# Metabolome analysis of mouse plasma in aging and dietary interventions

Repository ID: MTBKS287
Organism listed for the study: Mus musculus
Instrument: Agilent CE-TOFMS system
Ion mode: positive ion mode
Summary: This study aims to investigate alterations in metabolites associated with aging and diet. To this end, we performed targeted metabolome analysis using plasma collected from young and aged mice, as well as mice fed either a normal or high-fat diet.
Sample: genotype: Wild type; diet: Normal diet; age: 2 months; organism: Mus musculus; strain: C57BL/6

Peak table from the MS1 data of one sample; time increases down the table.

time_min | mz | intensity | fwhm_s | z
16.75 | 151.051 | 1.2e4 | 7 | -
16.76 | 151.095 | 5.0e3 | 801 | -
16.78 | 152.053 | 5.8e3 | 9 | -
16.80 | 169.058 | 5.1e3 | 7 | -
16.81 | 130.051 | 4.5e3 | 6 | -
16.86 | 65.968 | 9.4e3 | 7 | -
16.87 | 66.024 | 8.8e3 | 24 | -
16.88 | 66.743 | 4.0e3 | 4 | -
16.88 | 66.822 | 3.7e3 | 9 | -
16.90 | 93.052 | 3.2e3 | 23 | -
16.91 | 117.086 | 1.2e4 | 5 | -
16.91 | 66.450 | 5.7e3 | 7 | -
16.91 | 116.997 | 4.3e3 | 6 | -
16.94 | 65.991 | 9.0e3 | 5 | -
16.94 | 67.209 | 3.0e3 | 3 | -
16.97 | 55.037 | 9.8e3 | 13 | -
17.00 | 69.000 | 5.4e3 | 10 | -
17.00 | 66.521 | 5.2e3 | 7 | -
17.01 | 64.018 | 3.4e3 | 58 | -
17.02 | 135.023 | 3.4e3 | 8 | -
17.04 | 153.031 | 7.6e3 | 14 | -
17.04 | 162.995 | 4.3e3 | 8 | -
17.04 | 182.033 | 3.2e3 | 119 | -
17.08 | 68.021 | 4.2e3 | 27 | -
17.08 | 385.291 | 2.6e3 | 55 | -
17.09 | 66.634 | 4.5e3 | 5 | -
17.10 | 104.071 | 7.6e3 | 7 | -
17.11 | 66.296 | 7.1e3 | 5 | -
17.11 | 147.071 | 3.7e3 | 25 | -
17.12 | 147.076 | 4.4e3 | 5 | -
17.12 | 67.185 | 3.5e3 | 7 | -
17.12 | 93.051 | 3.3e3 | 15 | -
17.12 | 165.014 | 2.6e3 | 45 | -
17.14 | 66.771 | 4.0e3 | 5 | -
17.17 | 425.220 | 7.1e3 | 13 | -
17.17 | 162.079 | 4.0e3 | 5 | -
17.17 | 107.073 | 3.6e3 | 10 | -
17.18 | 66.399 | 6.1e3 | 7 | -
17.18 | 162.991 | 4.4e3 | 9 | -
17.18 | 135.027 | 3.0e3 | 20 | -
